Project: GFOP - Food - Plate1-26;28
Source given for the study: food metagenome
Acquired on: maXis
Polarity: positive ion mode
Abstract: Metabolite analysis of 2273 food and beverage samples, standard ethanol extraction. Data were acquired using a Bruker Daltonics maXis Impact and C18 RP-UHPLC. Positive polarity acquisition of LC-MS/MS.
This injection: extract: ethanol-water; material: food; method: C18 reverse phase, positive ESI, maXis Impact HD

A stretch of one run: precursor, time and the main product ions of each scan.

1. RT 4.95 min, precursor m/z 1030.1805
mz,intensity
231.097,999
233.150,405
344.183,340
203.102,244
199.107,122
913.783,122
914.122,121
1028.171,112
232.100,112
181.095,110
304.188,104
173.091,100
1028.510,94
345.186,91
524.275,89
294.181,88
312.191,88
913.448,86

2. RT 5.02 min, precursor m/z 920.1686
mz,intensity
265.119,999
653.361,938
491.218,816
453.245,755
583.328,716
296.195,655
340.158,630
584.330,372
638.347,372
227.104,360
639.344,353
545.801,350
326.164,347
654.358,341
342.180,314
197.130,311
166.052,295
454.244,295

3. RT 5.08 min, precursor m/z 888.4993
mz,intensity
229.155,999
201.123,342
302.171,272
284.160,259
173.129,232
888.498,157
187.146,137
215.139,125
397.246,99
230.156,92
439.292,83
415.257,75
516.299,61
879.496,55
110.071,51
822.433,50
303.172,48
631.322,47

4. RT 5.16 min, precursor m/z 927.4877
mz,intensity
340.162,999
453.246,772
226.117,461
861.116,405
860.779,389
653.362,387
475.223,358
173.128,301
425.247,290
227.104,287
860.449,287
861.448,214
326.169,201
198.123,199
454.250,175
341.165,165
540.274,159
201.126,152

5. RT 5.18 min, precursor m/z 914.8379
mz,intensity
475.222,999
583.324,969
227.103,840
653.363,808
453.246,591
326.171,543
340.162,518
638.352,363
455.265,362
584.328,350
342.180,256
654.364,248
249.126,233
199.108,224
476.224,220
226.119,217
635.352,215
296.197,200

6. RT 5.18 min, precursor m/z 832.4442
mz,intensity
409.209,999
508.276,952
583.324,550
381.213,373
475.222,332
607.344,294
227.101,284
509.278,283
410.212,273
310.140,269
169.133,259
584.327,237
480.280,189
455.263,181
326.170,160
342.181,125
382.214,116
296.195,114

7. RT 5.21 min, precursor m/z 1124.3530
mz,intensity
583.323,999
475.221,970
227.103,522
326.171,513
638.350,339
1057.544,335
476.226,309
584.326,300
296.199,264
249.127,233
342.181,223
1058.536,219
455.263,204
230.115,200
199.109,195
620.342,168
809.420,164
908.498,159

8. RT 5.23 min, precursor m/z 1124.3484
mz,intensity
475.223,999
583.323,937
227.103,741
326.171,572
638.351,392
455.263,385
476.225,347
296.197,316
1057.539,310
584.327,267
249.129,250
199.108,232
200.105,214
1058.542,199
197.128,192
537.305,185
342.181,185
308.197,179

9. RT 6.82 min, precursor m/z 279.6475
mz,intensity
184.073,999
104.107,528
198.968,382
180.957,334
112.991,311
125.000,278
136.931,253
162.949,240
154.942,221
131.001,188
149.012,180
86.098,179
172.951,150
118.921,131
216.977,102
190.964,101
139.031,77
167.027,70

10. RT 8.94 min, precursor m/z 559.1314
mz,intensity
559.132,999
357.066,84
225.044,56
223.065,53
287.007,35
355.068,35
301.057,30
285.005,28
356.070,27
226.041,23
301.208,19
358.063,18
226.065,18
373.099,17
207.034,17
267.005,17
299.053,17
281.053,15

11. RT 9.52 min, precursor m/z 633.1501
mz,intensity
633.149,999
357.067,152
355.069,91
356.071,89
299.061,71
223.064,64
225.059,60
301.057,60
361.026,52
287.008,51
373.099,44
224.064,43
300.064,40
285.010,35
358.069,35
286.010,34
359.030,25
281.056,23

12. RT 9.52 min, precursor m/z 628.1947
mz,intensity
355.070,999
223.063,521
299.062,514
285.009,369
356.071,357
371.101,273
225.043,247
359.029,235
357.068,231
281.050,122
429.089,106
300.062,106
286.011,104
224.064,103
301.061,92
297.082,80
266.999,78
373.087,73

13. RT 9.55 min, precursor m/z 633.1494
mz,intensity
633.150,999
357.067,111
355.069,78
356.070,77
223.062,71
285.009,55
301.056,55
287.005,44
300.063,43
225.049,40
299.065,38
224.066,37
373.107,35
361.026,33
73.048,31
283.048,30
359.037,29
149.043,25

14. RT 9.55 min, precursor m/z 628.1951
mz,intensity
355.070,999
299.061,552
223.064,483
285.009,354
356.071,315
359.032,254
371.101,246
225.043,239
281.051,209
357.068,190
360.032,184
149.043,178
300.062,142
266.998,138
224.065,128
301.061,128
429.091,118
372.102,106

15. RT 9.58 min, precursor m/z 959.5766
mz,intensity
959.571,999
681.348,55
335.254,27
682.349,17
797.525,16
337.273,15

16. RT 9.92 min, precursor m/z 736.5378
mz,intensity
184.073,999
736.536,843
734.568,85
185.077,40

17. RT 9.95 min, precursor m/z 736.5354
mz,intensity
184.073,999
736.535,935
734.573,100
185.076,64
124.996,23

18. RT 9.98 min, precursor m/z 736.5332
mz,intensity
736.535,999
184.074,771
734.567,97
185.076,43
733.556,14

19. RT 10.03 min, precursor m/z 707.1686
mz,intensity
707.169,999
357.068,91
355.069,74
299.063,69
223.064,65
356.070,61
225.060,47
285.010,45
301.061,43
361.026,40
359.029,37
373.101,34
300.062,33
431.088,30
224.065,29
287.009,27
286.011,26
358.073,24

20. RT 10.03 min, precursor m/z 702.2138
mz,intensity
355.071,999
299.062,488
223.064,464
359.028,446
356.070,360
285.009,306
371.100,271
225.044,221
429.090,187
360.029,142
300.060,140
357.067,139
281.052,122
341.018,114
361.025,106
297.084,102
372.105,97
301.059,85

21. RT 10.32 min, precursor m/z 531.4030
mz,intensity
327.253,999
127.112,401
328.256,196
493.350,151
109.101,50
128.115,44
329.261,30
349.237,29
494.356,25

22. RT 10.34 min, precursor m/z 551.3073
mz,intensity
493.351,999
327.252,487
80.950,302
494.349,203
299.354,195

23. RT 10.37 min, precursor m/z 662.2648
mz,intensity
493.350,999
494.355,208
327.252,207
349.237,122
127.112,62
328.254,49
495.365,37
195.089,27
350.237,25
196.103,21

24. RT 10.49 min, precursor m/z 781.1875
mz,intensity
781.188,999
357.069,169
355.070,165
356.071,122
299.062,113
223.064,79
301.058,78
361.025,73
300.062,69
359.027,68
373.097,63
358.070,51
285.011,49
431.086,47
360.027,47
371.099,41
372.104,38
430.088,36

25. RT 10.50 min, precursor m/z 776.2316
mz,intensity
355.070,999
299.062,489
223.063,359
359.027,340
371.101,309
356.071,301
429.089,217
285.010,214
357.069,185
297.082,129
372.101,125
360.027,118
300.063,110
281.050,109
445.120,103
430.089,103
225.044,97
361.024,77

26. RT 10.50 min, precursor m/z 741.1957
mz,intensity
299.061,999
359.028,631
239.094,385
415.038,347
167.055,325
149.044,318
225.043,280
300.061,262
281.051,258
355.070,221
360.029,207
341.018,165
344.975,162
285.009,156
301.061,149
429.087,147
416.038,138
221.084,126

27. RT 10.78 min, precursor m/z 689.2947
mz,intensity
521.380,999
522.384,359
377.266,173
355.280,112
349.236,101
195.090,93
327.255,92
523.395,60
127.110,46
155.144,41
378.270,34
356.290,32
521.302,23
328.260,21

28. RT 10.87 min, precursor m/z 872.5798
mz,intensity
872.575,999
575.504,65
533.329,35
87.043,32
599.509,31
707.454,29
576.510,28
765.495,26

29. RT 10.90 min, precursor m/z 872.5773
mz,intensity
872.577,999
575.502,105
576.515,60
599.507,54
417.241,53
765.497,47
184.072,45
600.511,41
823.554,40

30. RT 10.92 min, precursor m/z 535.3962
mz,intensity
535.397,999
369.301,180
355.285,133
282.277,109
341.268,91
363.251,82
127.111,76
391.278,75
262.257,70
377.264,69
155.142,62
141.125,60
381.798,55
426.796,54
378.274,43
370.304,42
328.256,34
281.294,31

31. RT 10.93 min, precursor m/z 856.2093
mz,intensity
856.208,999
355.071,256
357.067,251
356.070,236
223.064,95
299.062,93
373.100,93
358.067,84
361.026,80
285.010,77
359.030,72
372.102,69
301.061,68
360.028,66
371.100,62
431.086,61
429.086,60
300.063,54

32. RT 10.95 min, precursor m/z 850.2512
mz,intensity
355.070,999
299.062,375
371.100,370
359.029,362
356.069,304
429.086,223
223.064,210
357.069,158
285.009,158
372.102,149
430.089,119
360.029,108
445.119,107
281.052,101
300.063,92
297.082,89
373.096,85
167.055,65

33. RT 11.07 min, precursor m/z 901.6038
mz,intensity
901.597,999
601.515,48
258.165,45
602.517,39
599.508,32
417.246,31
533.337,29
649.423,28

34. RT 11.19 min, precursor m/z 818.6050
mz,intensity
355.284,999
383.316,645
356.289,254
384.317,174
155.143,128
137.135,72
127.111,67
293.176,38
295.149,34
95.088,30
357.296,30

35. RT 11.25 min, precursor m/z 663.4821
mz,intensity
663.482,999
519.368,162
337.233,87
309.205,78
355.286,61
520.370,49
492.334,40
327.247,40
127.108,36
661.452,33
491.332,32
310.214,30

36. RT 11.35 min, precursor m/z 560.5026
mz,intensity
560.502,999
559.413,26

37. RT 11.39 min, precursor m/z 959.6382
mz,intensity
959.641,999
903.743,53
87.043,30
649.409,29
707.458,27
765.492,25
904.750,25
957.654,25
591.380,22
823.543,21
957.157,21

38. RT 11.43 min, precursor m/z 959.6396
mz,intensity
959.639,999
903.738,125
475.288,49
904.757,43
591.377,36
649.419,35
765.500,34
533.326,34
823.555,33
258.158,32
957.179,32
957.667,29

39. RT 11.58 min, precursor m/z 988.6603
mz,intensity
988.661,999
649.411,72
533.323,45
591.382,42
823.560,38
986.182,33

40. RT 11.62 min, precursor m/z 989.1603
mz,intensity
989.164,999
649.418,63
986.688,42

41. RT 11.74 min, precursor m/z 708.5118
mz,intensity
607.391,999
551.328,939
663.455,850
495.266,572
664.455,564
608.392,451
552.337,372
496.271,221
439.195,100
665.459,93
553.339,85
609.401,74
497.274,48
440.201,39

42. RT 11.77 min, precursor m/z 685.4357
mz,intensity
685.435,999

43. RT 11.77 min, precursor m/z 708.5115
mz,intensity
607.391,999
551.328,955
663.454,931
495.267,713
664.456,484
608.396,417
552.333,394
496.270,239
439.205,112
609.398,97
665.461,94
553.339,73
497.269,44
610.400,29
440.208,27
708.510,22
607.243,13
705.477,12

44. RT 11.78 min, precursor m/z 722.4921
mz,intensity
685.435,999
686.440,279
551.328,150
607.389,137
495.269,129
663.454,105
608.394,66
664.459,50
552.329,50
496.268,26
577.414,25
439.202,22
687.445,22
609.400,14
327.256,11
355.281,11

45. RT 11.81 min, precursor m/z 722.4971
mz,intensity
685.434,999
686.441,240
551.330,169
607.389,139
495.267,113
663.458,101
664.453,58
608.395,56
577.409,48
552.331,43
496.268,41
439.204,28
549.374,23
327.254,21
687.449,19
578.409,17
355.290,16
553.342,16

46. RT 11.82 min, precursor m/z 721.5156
mz,intensity
685.435,999
495.261,279
551.329,266
607.390,263
663.457,256
721.520,256
686.446,146
552.329,108
608.394,84
577.400,73
664.464,63
496.270,54
327.252,53
355.281,31
439.181,30
553.334,29

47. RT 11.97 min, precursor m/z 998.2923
mz,intensity
355.070,999
371.103,512
356.074,368
429.087,319
359.028,312
299.061,254
223.063,225
372.102,187
430.089,182
445.125,163
373.094,146
300.063,145
281.051,102
447.119,97
360.030,93
357.068,85
341.023,83
431.088,80
